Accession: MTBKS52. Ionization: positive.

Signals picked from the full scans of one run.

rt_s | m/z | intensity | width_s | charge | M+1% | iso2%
980 | 615.551 | 2.2e1 | 3 | - | - | -
980 | 186.980 | 2.1e1 | 3 | - | - | -
980 | 629.255 | 2.0e1 | 3 | - | - | -
980 | 599.497 | 1.7e1 | 4 | - | - | -
981 | 607.293 | 5.1e1 | 3 | - | - | -
981 | 658.618 | 4.4e1 | 4 | - | - | -
981 | 520.479 | 4.1e1 | 8 | - | - | -
981 | 570.584 | 3.2e1 | 3 | - | - | -
981 | 558.499 | 2.9e1 | 5 | - | - | -
981 | 338.342 | 2.9e1 | 10 | - | - | -
981 | 663.455 | 2.4e1 | 7 | - | - | -
981 | 624.642 | 5.5e1 | 6 | - | - | -
981 | 676.669 | 4.6e1 | 17 | - | - | -
981 | 692.704 | 4.1e1 | 3 | - | - | -
981 | 145.957 | 2.3e1 | 8 | - | - | -
981 | 485.354 | 2.2e1 | 6 | - | - | -
981 | 468.450 | 2.1e1 | 4 | - | - | -
982 | 542.567 | 4.1e1 | 7 | - | - | -
982 | 603.566 | 3.2e1 | 17 | - | - | -
982 | 472.334 | 2.7e1 | 5 | - | - | -
982 | 704.702 | 2.3e1 | 5 | - | - | -
982 | 620.610 | 8.6e1 | 31 | - | - | -
982 | 630.593 | 7.5e1 | 7 | - | - | -
982 | 474.815 | 4.4e1 | 3 | - | - | -
982 | 688.667 | 4.1e1 | 6 | - | - | -
982 | 684.650 | 2.6e1 | 5 | - | - | -
982 | 102.081 | 2.0e1 | 7 | - | - | -
983 | 581.576 | 5.4e1 | 25 | - | - | -
983 | 560.517 | 5.1e1 | 10 | - | - | -
983 | 534.490 | 5.1e1 | 6 | - | - | -
983 | 672.640 | 3.9e1 | 5 | - | - | -
983 | 876.669 | 2.7e1 | 4 | - | - | -
983 | 575.537 | 2.6e1 | 6 | - | - | -
983 | 700.664 | 2.5e1 | 3 | - | - | -
983 | 634.629 | 8.0e1 | 14 | - | - | -
983 | 452.301 | 7.2e1 | 3 | - | - | -
983 | 636.638 | 6.3e1 | 9 | - | - | -
983 | 508.478 | 4.4e1 | 8 | - | - | -
983 | 628.570 | 4.2e1 | 5 | - | - | -
983 | 496.486 | 3.5e1 | 3 | - | - | -
983 | 635.624 | 3.4e1 | 5 | - | - | -
983 | 514.540 | 2.5e1 | 5 | - | - | -
984 | 881.620 | 6.8e1 | 4 | - | - | -
984 | 662.648 | 5.9e1 | 13 | - | - | -
984 | 650.648 | 5.9e1 | 12 | - | - | -
984 | 513.522 | 2.7e1 | 9 | - | - | -
984 | 568.572 | 8.3e1 | 26 | - | - | -
984 | 549.514 | 3.9e1 | 7 | - | - | -
984 | 678.688 | 3.8e1 | 11 | - | - | -
984 | 619.604 | 3.6e1 | 7 | - | - | -
984 | 690.686 | 3.4e1 | 7 | - | - | -
984 | 589.540 | 3.1e1 | 9 | - | - | -
984 | 617.579 | 3.0e1 | 6 | - | - | -
984 | 659.630 | 2.5e1 | 4 | - | - | -
984 | 470.464 | 2.0e1 | 4 | - | - | -
984 | 136.018 | 1.6e1 | 4 | - | - | -
985 | 538.533 | 8.3e1 | 17 | - | - | -
985 | 526.535 | 6.4e1 | 11 | - | - | -
985 | 581.582 | 4.7e1 | 6 | - | - | -
985 | 146.980 | 4.4e1 | 17 | - | - | -
985 | 614.557 | 4.3e1 | 9 | - | - | -
985 | 703.703 | 1.8e1 | 4 | - | - | -
985 | 712.653 | 1.7e1 | 6 | - | - | -
985 | 430.286 | 3.1e1 | 5 | - | - | -
985 | 407.325 | 2.5e1 | 3 | - | - | -
985 | 115.084 | 2.2e1 | 7 | - | - | -
985 | 500.515 | 2.2e1 | 7 | - | - | -
986 | 604.579 | 8.4e1 | 3 | 1 | 58 | -
986 | 674.654 | 3.9e1 | 4 | - | - | -
986 | 597.625 | 2.6e1 | 3 | - | - | -
986 | 521.477 | 2.3e1 | 7 | - | - | -
986 | 568.579 | 7.8e1 | 11 | - | - | -
986 | 540.546 | 6.2e1 | 17 | - | - | -
986 | 633.599 | 3.6e1 | 7 | - | - | -
986 | 556.580 | 3.4e1 | 7 | - | - | -
986 | 470.478 | 2.1e1 | 4 | - | - | -
987 | 157.083 | 6.7e1 | 43 | - | - | -
987 | 574.529 | 5.3e1 | 4 | - | - | -
987 | 631.580 | 3.6e1 | 5 | - | - | -
987 | 661.638 | 2.9e1 | 10 | - | - | -
987 | 561.520 | 2.7e1 | 4 | - | - | -
987 | 129.987 | 2.3e1 | 16 | - | - | -
987 | 634.883 | 2.1e1 | 4 | - | - | -
987 | 794.573 | 6.6e1 | 4 | - | - | -
987 | 630.588 | 6.4e1 | 8 | - | - | -
987 | 546.494 | 4.4e1 | 12 | - | - | -
987 | 656.612 | 3.8e1 | 6 | - | - | -
988 | 608.600 | 8.6e1 | 9 | - | - | -
988 | 638.652 | 4.7e1 | 19 | - | - | -
988 | 593.581 | 4.3e1 | 3 | - | - | -
988 | 537.525 | 3.9e1 | 6 | - | - | -
988 | 498.903 | 3.3e1 | 9 | - | - | -
988 | 645.607 | 2.6e1 | 3 | - | - | -
988 | 111.518 | 1.9e1 | 6 | - | - | -
988 | 564.550 | 8.1e1 | 12 | - | - | -
988 | 524.510 | 6.4e1 | 7 | - | - | -
988 | 624.626 | 5.2e1 | 6 | - | - | -
988 | 788.607 | 4.0e1 | 4 | - | - | -
988 | 523.498 | 2.4e1 | 10 | - | - | -
989 | 632.609 | 6.6e1 | 15 | - | - | -
989 | 744.578 | 5.1e1 | 5 | - | - | -
989 | 577.551 | 4.4e1 | 4 | - | - | -
989 | 362.926 | 3.8e1 | 5 | - | - | -
989 | 539.522 | 3.5e1 | 6 | - | - | -
989 | 678.678 | 3.3e1 | 5 | - | - | -
989 | 575.411 | 2.4e1 | 3 | - | - | -
989 | 326.881 | 2.0e1 | 5 | - | - | -
989 | 648.643 | 5.8e1 | 6 | - | - | -
989 | 498.891 | 3.2e1 | 7 | - | - | -
989 | 528.545 | 2.6e1 | 11 | - | - | -
990 | 560.516 | 4.6e1 | 8 | - | - | -
990 | 663.665 | 2.7e1 | 5 | - | - | -
990 | 550.530 | 7.6e1 | 18 | - | - | -
990 | 510.498 | 5.3e1 | 8 | - | - | -
990 | 813.518 | 4.0e1 | 4 | - | - | -
990 | 814.507 | 2.7e1 | 3 | - | - | -
990 | 667.712 | 1.8e1 | 5 | - | - | -
991 | 706.515 | 6.0e1 | 3 | - | - | -
991 | 701.555 | 2.8e1 | 3 | - | - | -
991 | 398.346 | 1.9e1 | 3 | - | - | -
991 | 497.483 | 1.7e1 | 3 | - | - | -
991 | 186.150 | 1.6e1 | 10 | - | - | -
991 | 646.632 | 6.4e1 | 6 | - | - | -
991 | 508.485 | 4.7e1 | 6 | - | - | -
991 | 674.653 | 4.1e1 | 7 | - | - | -
991 | 652.658 | 3.9e1 | 3 | - | - | -
991 | 532.486 | 3.1e1 | 4 | - | - | -
991 | 634.869 | 2.9e1 | 4 | - | - | -
992 | 634.619 | 7.8e1 | 6 | - | - | -
992 | 406.334 | 5.9e1 | 6 | - | - | -
992 | 443.334 | 2.8e1 | 4 | - | - | -
992 | 341.258 | 1.9e1 | 3 | - | - | -
992 | 573.506 | 1.7e1 | 2 | - | - | -
992 | 554.554 | 5.8e1 | 5 | - | - | -
992 | 644.608 | 5.3e1 | 15 | - | - | -
992 | 591.571 | 4.7e1 | 9 | - | - | -
992 | 575.529 | 3.0e1 | 7 | - | - | -
992 | 482.462 | 2.8e1 | 4 | - | - | -
992 | 654.593 | 2.5e1 | 4 | - | - | -
992 | 184.981 | 2.5e1 | 12 | - | - | -
992 | 679.685 | 2.2e1 | 5 | - | - | -
992 | 492.450 | 2.2e1 | 4 | - | - | -
993 | 579.560 | 4.9e1 | 18 | - | - | -
993 | 609.617 | 3.8e1 | 10 | - | - | -
993 | 642.592 | 3.4e1 | 3 | - | - | -
993 | 498.510 | 2.8e1 | 4 | - | - | -
993 | 482.470 | 2.5e1 | 6 | - | - | -
993 | 407.326 | 2.1e1 | 4 | - | - | -
993 | 673.643 | 2.1e1 | 8 | - | - | -
993 | 673.879 | 1.6e1 | 6 | - | - | -
993 | 596.609 | 6.9e1 | 7 | - | - | -
993 | 324.326 | 5.6e1 | 3 | - | - | -
993 | 607.596 | 5.0e1 | 5 | - | - | -
993 | 663.474 | 2.6e1 | 8 | - | - | -
993 | 619.434 | 2.4e1 | 12 | - | - | -
993 | 677.673 | 2.2e1 | 4 | - | - | -
993 | 639.676 | 2.1e1 | 3 | - | - | -
993 | 515.360 | 1.8e1 | 6 | - | - | -
994 | 616.574 | 4.9e1 | 8 | - | - | -
994 | 586.533 | 4.3e1 | 12 | - | - | -
994 | 556.572 | 2.8e1 | 4 | - | - | -
994 | 525.521 | 2.6e1 | 7 | - | - | -
994 | 625.652 | 2.2e1 | 5 | - | - | -
994 | 610.626 | 5.2e1 | 6 | - | - | -
994 | 664.672 | 4.9e1 | 12 | - | - | -
994 | 565.547 | 4.2e1 | 7 | - | - | -
994 | 603.556 | 4.1e1 | 3 | - | - | -
994 | 504.448 | 1.8e1 | 6 | - | - | -
994 | 838.802 | 1.6e1 | 6 | - | - | -
995 | 146.982 | 4.7e1 | 8 | - | - | -
995 | 600.547 | 4.2e1 | 8 | - | - | -
995 | 635.625 | 3.6e1 | 19 | - | - | -
995 | 143.065 | 2.5e1 | 5 | - | - | -
995 | 362.926 | 5.0e1 | 11 | - | - | -
995 | 624.636 | 4.7e1 | 5 | - | - | -
995 | 591.559 | 4.4e1 | 7 | - | - | -
995 | 563.525 | 3.7e1 | 6 | - | - | -
995 | 539.537 | 3.4e1 | 6 | - | - | -
996 | 618.588 | 7.1e1 | 10 | 1 | 57 | -
996 | 413.273 | 4.5e1 | 6 | - | - | -
996 | 566.881 | 4.1e1 | 17 | - | - | -
996 | 678.685 | 3.7e1 | 8 | - | - | -
996 | 670.627 | 2.9e1 | 6 | - | - | -
996 | 617.589 | 2.6e1 | 7 | - | - | -
996 | 466.439 | 1.8e1 | 4 | - | - | -
996 | 548.515 | 4.9e1 | 3 | - | - | -
996 | 629.562 | 2.9e1 | 3 | - | - | -
997 | 634.624 | 6.3e1 | 3 | - | - | -
997 | 648.633 | 5.8e1 | 14 | - | - | -
997 | 609.614 | 4.2e1 | 4 | - | - | -
997 | 656.611 | 3.0e1 | 5 | - | - | -
997 | 631.596 | 2.7e1 | 4 | - | - | -
997 | 684.647 | 2.5e1 | 11 | - | - | -
997 | 468.453 | 1.6e1 | 7 | - | - | -
998 | 562.530 | 5.5e1 | 7 | - | - | -
998 | 688.667 | 2.8e1 | 2 | - | - | -
998 | 605.894 | 1.6e1 | 4 | - | - | -
998 | 102.088 | 1.6e1 | 6 | - | - | -
998 | 660.641 | 5.2e1 | 22 | - | - | -
998 | 574.531 | 5.0e1 | 15 | - | - | -
998 | 518.466 | 2.4e1 | 6 | - | - | -
998 | 661.473 | 2.0e1 | 5 | - | - | -
999 | 554.561 | 7.0e1 | 16 | - | - | -
999 | 611.184 | 5.6e1 | 10 | - | - | -
999 | 644.595 | 5.4e1 | 5 | - | - | -
999 | 441.346 | 5.2e1 | 4 | - | - | -
999 | 624.191 | 3.8e1 | 8 | - | - | -
999 | 690.687 | 3.6e1 | 5 | - | - | -
999 | 486.358 | 2.6e1 | 5 | - | - | -
999 | 698.653 | 2.1e1 | 8 | - | - | -
999 | 530.834 | 1.9e1 | 7 | - | - | -
999 | 158.966 | 6.6e1 | 3 | - | - | -
999 | 602.554 | 6.2e1 | 8 | - | - | -
999 | 560.504 | 4.2e1 | 7 | - | - | -
999 | 605.583 | 3.8e1 | 7 | - | - | -
999 | 353.302 | 3.1e1 | 5 | - | - | -
999 | 427.309 | 1.9e1 | 4 | - | - | -
999 | 450.396 | 1.6e1 | 4 | - | - | -
1000 | 602.565 | 5.4e1 | 10 | - | - | -
1000 | 565.537 | 3.4e1 | 5 | - | - | -
1000 | 553.550 | 3.3e1 | 11 | - | - | -
1000 | 642.595 | 2.9e1 | 4 | - | - | -
1000 | 625.187 | 2.5e1 | 10 | - | - | -
1000 | 802.773 | 1.7e1 | 5 | - | - | -
1000 | 610.185 | 8.1e1 | 8 | - | - | -
1000 | 630.596 | 6.3e1 | 8 | - | - | -
1000 | 628.579 | 3.6e1 | 13 | - | - | -
1000 | 686.656 | 2.6e1 | 8 | - | - | -
1000 | 313.227 | 1.7e1 | 4 | - | - | -
1001 | 548.507 | 4.7e1 | 5 | - | - | -
1001 | 512.521 | 4.2e1 | 3 | - | - | -
1001 | 666.662 | 3.0e1 | 3 | - | - | -
1001 | 470.460 | 1.6e1 | 6 | - | - | -
1001 | 430.915 | 8.2e1 | 23 | - | - | -
1001 | 634.614 | 7.1e1 | 3 | - | - | -
1001 | 149.023 | 6.9e1 | 4 | - | - | -
1001 | 567.562 | 4.1e1 | 10 | - | - | -
1001 | 676.680 | 3.6e1 | 6 | - | - | -
1001 | 558.499 | 2.6e1 | 7 | - | - | -
1001 | 505.463 | 1.7e1 | 4 | - | - | -
1002 | 619.583 | 3.2e1 | 4 | - | - | -
1002 | 537.522 | 3.0e1 | 5 | - | - | -
1002 | 672.646 | 3.0e1 | 6 | - | - | -
1002 | 615.151 | 1.8e1 | 5 | - | - | -
1002 | 167.031 | 1.7e1 | 5 | - | - | -
1002 | 610.178 | 7.2e1 | 6 | - | - | -
1002 | 616.574 | 6.1e1 | 6 | - | - | -
1002 | 612.182 | 4.2e1 | 8 | - | - | -
1002 | 634.870 | 3.2e1 | 7 | - | - | -
1002 | 338.339 | 2.2e1 | 5 | - | - | -
1002 | 741.878 | 1.7e1 | 7 | - | - | -
1002 | 480.450 | 1.6e1 | 4 | - | - | -
1003 | 610.619 | 6.3e1 | 14 | - | - | -
1003 | 406.330 | 4.9e1 | 6 | - | - | -
1003 | 614.560 | 4.1e1 | 9 | - | - | -
1003 | 557.492 | 1.8e1 | 7 | - | - | -
1003 | 646.623 | 5.6e1 | 11 | 1 | 62 | -
1003 | 534.495 | 4.6e1 | 4 | - | - | -
1003 | 551.522 | 3.5e1 | 4 | - | - | -
1003 | 549.509 | 2.7e1 | 4 | - | - | -
1004 | 581.582 | 4.4e1 | 14 | - | - | -
1004 | 624.200 | 4.3e1 | 5 | 1 | 55 | 40
1004 | 596.608 | 7.5e1 | 10 | - | - | -
1004 | 604.576 | 7.4e1 | 16 | 1 | 52 | -
1004 | 538.535 | 6.6e1 | 4 | - | - | -
1004 | 662.652 | 5.8e1 | 13 | - | - | -
1004 | 540.545 | 5.5e1 | 18 | - | - | -
1004 | 561.505 | 2.3e1 | 4 | - | - | -
1005 | 582.583 | 7.9e1 | 6 | - | - | -
1005 | 564.543 | 7.3e1 | 7 | - | - | -
1005 | 512.512 | 4.3e1 | 11 | - | - | -
1005 | 146.983 | 3.3e1 | 11 | - | - | -
1005 | 649.644 | 3.2e1 | 13 | - | - | -
1005 | 509.478 | 2.2e1 | 5 | - | - | -
1005 | 552.549 | 7.5e1 | 9 | - | - | -
1005 | 652.672 | 2.9e1 | 5 | - | - | -
1006 | 553.554 | 4.5e1 | 7 | - | - | -
1006 | 560.514 | 4.4e1 | 13 | - | - | -
1006 | 673.632 | 1.9e1 | 4 | - | - | -
1006 | 355.283 | 1.7e1 | 4 | - | - | -
1006 | 688.655 | 3.6e1 | 8 | - | - | -
1006 | 623.627 | 3.2e1 | 13 | - | - | -
1006 | 611.623 | 3.1e1 | 8 | - | - | -
1006 | 645.603 | 3.0e1 | 5 | - | - | -
1006 | 415.280 | 3.0e1 | 5 | - | - | -
1006 | 656.599 | 3.0e1 | 7 | - | - | -
1006 | 659.638 | 1.6e1 | 3 | - | - | -
1007 | 633.618 | 3.6e1 | 6 | - | - | -
1007 | 487.368 | 3.3e1 | 7 | - | - | -
1007 | 556.550 | 3.1e1 | 7 | - | - | -
1007 | 485.352 | 2.6e1 | 5 | - | - | -
1007 | 587.527 | 2.6e1 | 4 | - | - | -
1007 | 679.694 | 2.4e1 | 6 | - | - | -
1007 | 650.661 | 5.9e1 | 12 | 1 | 64 | -
1007 | 630.583 | 4.9e1 | 3 | - | - | -
1007 | 600.552 | 3.4e1 | 6 | - | - | -
1007 | 639.646 | 2.8e1 | 5 | - | - | -
1007 | 675.663 | 2.6e1 | 4 | - | - | -
1007 | 555.564 | 2.5e1 | 5 | - | - | -
1007 | 527.542 | 2.4e1 | 8 | - | - | -
1007 | 326.881 | 1.9e1 | 4 | - | - | -
1007 | 838.846 | 1.8e1 | 9 | - | - | -
1008 | 607.591 | 5.2e1 | 13 | - | - | -
1008 | 658.635 | 3.2e1 | 5 | - | - | -
1008 | 520.472 | 2.8e1 | 3 | - | - | -
1008 | 643.582 | 2.2e1 | 5 | - | - | -
1008 | 698.665 | 2.2e1 | 3 | - | - | -
1008 | 544.476 | 2.0e1 | 6 | - | - | -
1008 | 592.571 | 9.0e1 | 11 | - | - | -
1008 | 622.625 | 7.2e1 | 20 | - | - | -
1008 | 568.571 | 6.5e1 | 5 | - | - | -
1008 | 480.469 | 2.1e1 | 4 | - | - | -
1008 | 102.082 | 1.6e1 | 3 | - | - | -
1009 | 576.546 | 7.4e1 | 12 | - | - | -
1009 | 550.526 | 6.6e1 | 6 | - | - | -
1009 | 548.512 | 5.2e1 | 7 | - | - | -
1009 | 634.873 | 3.2e1 | 5 | - | - | -
1009 | 484.489 | 2.7e1 | 7 | - | - | -
1009 | 618.596 | 7.3e1 | 9 | - | - | -
1009 | 508.481 | 4.2e1 | 16 | - | - | -
1009 | 700.665 | 2.4e1 | 13 | - | - | -
1010 | 487.354 | 3.0e1 | 4 | - | - | -
1010 | 714.688 | 2.1e1 | 5 | - | - | -
1010 | 730.706 | 1.8e1 | 6 | - | - | -
1010 | 634.625 | 7.2e1 | 18 | - | - | -
1010 | 567.565 | 4.2e1 | 6 | - | - | -
1010 | 631.596 | 3.8e1 | 10 | - | - | -
1010 | 600.540 | 3.6e1 | 3 | - | - | -
1010 | 532.464 | 3.5e1 | 7 | - | - | -
1010 | 510.499 | 3.4e1 | 3 | - | - | -
1010 | 482.464 | 2.8e1 | 8 | - | - | -
1010 | 506.458 | 2.4e1 | 6 | - | - | -
1011 | 522.501 | 4.7e1 | 12 | - | - | -
1011 | 539.525 | 2.7e1 | 3 | - | - | -
1011 | 523.501 | 2.7e1 | 6 | - | - | -
1011 | 670.605 | 2.6e1 | 3 | - | - | -
1011 | 684.644 | 2.3e1 | 7 | - | - | -
1011 | 511.506 | 2.1e1 | 8 | - | - | -
1011 | 186.152 | 2.0e1 | 8 | - | - | -
1011 | 537.511 | 3.4e1 | 7 | - | - | -
1011 | 704.693 | 3.2e1 | 5 | - | - | -
1011 | 584.603 | 2.9e1 | 3 | - | - | -
1011 | 661.627 | 2.7e1 | 8 | - | - | -
1011 | 443.335 | 2.4e1 | 6 | - | - | -
1012 | 650.644 | 6.0e1 | 9 | - | - | -
1012 | 642.587 | 3.2e1 | 5 | - | - | -
1012 | 663.652 | 2.9e1 | 5 | - | - | -
1012 | 668.623 | 2.4e1 | 4 | - | - | -
1012 | 455.378 | 1.8e1 | 3 | - | - | -
1012 | 497.494 | 1.7e1 | 5 | - | - | -
1012 | 596.602 | 7.9e1 | 13 | - | - | -
1012 | 636.643 | 7.8e1 | 10 | - | - | -
1012 | 538.528 | 6.7e1 | 17 | - | - | -
1012 | 664.673 | 4.8e1 | 6 | - | - | -
1012 | 146.980 | 3.0e1 | 7 | - | - | -
1012 | 634.882 | 2.2e1 | 3 | - | - | -
1012 | 718.714 | 1.8e1 | 7 | - | - | -
1013 | 530.470 | 2.3e1 | 5 | - | - | -
1013 | 621.611 | 5.1e1 | 4 | - | - | -
1013 | 633.611 | 4.2e1 | 9 | - | - | -
1013 | 565.542 | 3.9e1 | 10 | - | - | -
1013 | 469.921 | 2.6e1 | 4 | - | - | -
1013 | 528.544 | 1.9e1 | 4 | - | - | -
1014 | 115.086 | 6.2e1 | 23 | - | - | -
1014 | 624.631 | 5.6e1 | 4 | - | - | -
1014 | 534.504 | 5.0e1 | 5 | - | - | -
1014 | 520.478 | 4.4e1 | 7 | - | - | -
1014 | 609.619 | 3.8e1 | 3 | - | - | -
1014 | 556.562 | 3.4e1 | 3 | - | - | -
1014 | 706.727 | 2.6e1 | 3 | - | - | -
1014 | 696.627 | 1.6e1 | 6 | - | - | -
1014 | 537.159 | 6.7e1 | 5 | - | - | -
1014 | 541.117 | 6.4e1 | 5 | - | - | -
1014 | 512.517 | 5.0e1 | 4 | - | - | -
1014 | 542.113 | 3.9e1 | 5 | - | - | -
1014 | 371.309 | 2.8e1 | 4 | - | - | -
1014 | 677.664 | 2.7e1 | 5 | - | - | -
1014 | 702.685 | 2.7e1 | 4 | - | - | -
1014 | 391.276 | 2.3e1 | 9 | - | - | -
1014 | 509.479 | 2.3e1 | 8 | - | - | -
1014 | 675.648 | 2.0e1 | 3 | - | - | -
1014 | 102.090 | 1.7e1 | 6 | - | - | -
1015 | 158.964 | 8.5e1 | 12 | - | - | -
1015 | 604.584 | 7.9e1 | 3 | - | - | -
1015 | 602.558 | 5.6e1 | 15 | - | - | -
1015 | 644.604 | 5.4e1 | 6 | - | - | -
1015 | 520.485 | 3.4e1 | 8 | - | - | -
1015 | 692.713 | 3.1e1 | 5 | - | - | -
1015 | 539.532 | 3.0e1 | 3 | - | - | -
1015 | 514.533 | 2.0e1 | 4 | - | - | -
1015 | 687.670 | 1.8e1 | 6 | - | - | -
1015 | 552.178 | 1.7e1 | 5 | - | - | -
1016 | 566.558 | 8.0e1 | 6 | - | - | -
1016 | 540.539 | 5.7e1 | 8 | - | - | -
1016 | 511.495 | 2.4e1 | 5 | - | - | -
1016 | 627.582 | 2.1e1 | 4 | - | - | -
1016 | 574.537 | 4.8e1 | 8 | - | - | -
1016 | 555.557 | 3.5e1 | 9 | - | - | -
1016 | 525.512 | 3.3e1 | 8 | - | - | -
1016 | 543.121 | 3.2e1 | 6 | - | - | -
